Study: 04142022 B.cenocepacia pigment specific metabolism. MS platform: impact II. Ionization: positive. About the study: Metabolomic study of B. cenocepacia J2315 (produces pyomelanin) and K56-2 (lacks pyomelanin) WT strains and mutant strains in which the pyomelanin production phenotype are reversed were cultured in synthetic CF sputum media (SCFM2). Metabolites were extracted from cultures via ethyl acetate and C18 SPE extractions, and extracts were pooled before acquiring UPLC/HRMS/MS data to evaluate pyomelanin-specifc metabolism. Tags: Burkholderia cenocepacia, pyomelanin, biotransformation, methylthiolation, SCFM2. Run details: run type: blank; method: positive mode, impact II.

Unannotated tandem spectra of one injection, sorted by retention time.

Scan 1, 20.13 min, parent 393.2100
393.209 999
144.139 53

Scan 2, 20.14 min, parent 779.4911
779.490 999
323.147 347
409.184 226
495.222 108
281.100 100
237.111 83
777.255 67
195.062 62
565.370 60
410.187 56
295.116 54
777.512 52
324.152 48
479.335 47
777.760 37
223.095 36
209.079 35
367.139 33

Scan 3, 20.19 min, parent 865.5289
865.525 999
409.182 186
495.220 113
323.146 106
281.100 79
581.259 68
410.185 43
565.370 40
309.131 39
195.062 36
295.116 34
496.224 32
367.134 30
237.109 26
223.092 21

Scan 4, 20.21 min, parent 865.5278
865.525 999
409.183 217
323.146 121
495.221 99
281.099 65
581.256 59
295.114 57
309.131 49
410.186 47
367.136 37
381.152 36
565.371 35
195.063 35
237.111 32
226.951 32
479.336 31
496.225 26
651.406 26

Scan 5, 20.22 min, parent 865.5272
865.524 999
409.182 213
323.146 109
495.219 105
581.255 73
281.100 71
565.370 54
309.129 52
295.114 43
410.190 41
195.063 35
651.405 33
367.134 31
479.334 30
226.952 24
223.093 21

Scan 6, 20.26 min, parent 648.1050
648.104 999
648.438 977
647.430 49

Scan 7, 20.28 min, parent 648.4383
648.440 999
648.104 935
648.772 641
647.436 53
647.769 28

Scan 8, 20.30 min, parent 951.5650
951.563 999
409.185 103
495.220 80
581.256 52
667.293 40
367.138 37
281.099 36
323.147 36
295.114 32
651.406 25

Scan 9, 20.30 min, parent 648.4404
648.439 999
648.104 991
648.775 588
647.770 41
647.435 37

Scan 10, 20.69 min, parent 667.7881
667.787 999
667.452 909
668.121 618
666.781 38
667.112 37

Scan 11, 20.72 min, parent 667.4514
667.786 999
667.452 889
667.116 52
666.782 39

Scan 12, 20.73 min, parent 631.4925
631.491 999
586.438 366
474.314 312
319.224 295
418.250 101
587.441 91
475.317 85
530.377 70
313.274 68
320.229 65
629.421 58
375.248 52

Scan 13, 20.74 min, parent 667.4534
667.787 999
667.452 937
667.117 41
666.783 31

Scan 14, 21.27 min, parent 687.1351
687.135 999
617.516 54

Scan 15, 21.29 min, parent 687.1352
687.134 999
617.512 78

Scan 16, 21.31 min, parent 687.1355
687.135 999
617.513 58

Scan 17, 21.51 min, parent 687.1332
687.134 999
617.512 105
618.517 59

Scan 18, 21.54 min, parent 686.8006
686.798 999
617.510 158
618.514 61

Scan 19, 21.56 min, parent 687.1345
687.132 999
617.510 107
618.508 50

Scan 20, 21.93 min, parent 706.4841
706.477 999
704.496 55

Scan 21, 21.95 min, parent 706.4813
706.479 999
704.492 46

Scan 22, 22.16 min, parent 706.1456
706.146 999
703.495 60

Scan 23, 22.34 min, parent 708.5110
495.266 999
708.510 832
663.452 579
551.328 488
496.270 303
706.480 271
664.457 255
439.203 251
706.147 219
706.817 181
552.331 167
607.392 128
440.208 58
497.272 55
608.394 50
665.458 48

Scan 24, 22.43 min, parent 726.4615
685.435 999
686.439 442
687.443 105

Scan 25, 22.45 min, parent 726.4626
685.435 999
686.439 448
687.442 106

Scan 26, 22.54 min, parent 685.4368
685.433 999

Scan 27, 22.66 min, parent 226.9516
226.951 999
217.104 460
173.079 151
158.964 111
218.108 52
200.952 46
144.982 45

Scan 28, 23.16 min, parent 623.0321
623.031 999
540.005 604
393.971 510
477.991 279
475.993 225
558.020 218
415.970 214
455.988 206
331.956 163
351.963 160

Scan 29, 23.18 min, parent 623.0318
623.032 999
540.005 713
393.970 386
475.994 295
558.017 294
477.989 277
331.954 246
455.987 244
415.974 201
289.943 190

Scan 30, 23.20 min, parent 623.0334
623.029 999
540.006 768
477.988 417
393.969 307
455.988 284
475.994 271
558.015 205

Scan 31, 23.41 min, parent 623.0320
623.029 999
540.006 660
477.989 449
393.971 342
475.992 280
455.988 275
558.018 237
413.979 189
331.952 155
351.958 126
125.992 124
269.936 98
287.947 86

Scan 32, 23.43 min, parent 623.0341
623.031 999
540.006 639
477.988 466
393.971 320
475.993 254
455.988 243
331.954 213
413.977 211
558.015 202
351.960 133
125.992 129
415.973 122
291.937 109
274.932 85

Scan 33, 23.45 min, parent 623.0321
540.005 999
623.031 994
477.990 639
393.970 548
558.017 461
475.993 434
331.953 395
455.987 318
413.976 298
415.975 282
351.960 272
289.945 222
290.926 205
311.948 170
269.938 164
125.991 160
457.985 159
291.939 138

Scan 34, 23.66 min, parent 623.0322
623.031 999
540.008 619
393.971 358
477.989 333
475.995 311
455.987 286
331.956 279
558.018 241
351.960 207
413.979 188
415.972 179
289.945 140
125.992 99

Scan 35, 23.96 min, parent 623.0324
623.030 999
540.005 772
477.990 381
393.973 356
331.955 270
475.992 258
413.977 240
455.987 237
558.018 215
351.960 196
415.973 172
289.943 130
269.936 127
125.992 116
541.009 96

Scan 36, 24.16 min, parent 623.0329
623.034 999
540.007 869
393.972 717
477.992 494
331.954 360
455.991 353
475.991 322
558.016 320
415.972 276
291.939 274
413.978 232
289.944 230
269.937 184
125.992 181

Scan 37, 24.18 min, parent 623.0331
623.032 999
540.006 779
477.991 517
331.956 322
558.017 294
393.971 291
455.986 287
413.979 281
274.933 250

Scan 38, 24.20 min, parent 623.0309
623.031 999
540.007 681
477.990 374
393.971 358
475.992 315
455.989 289
558.017 267
331.953 256
351.961 239
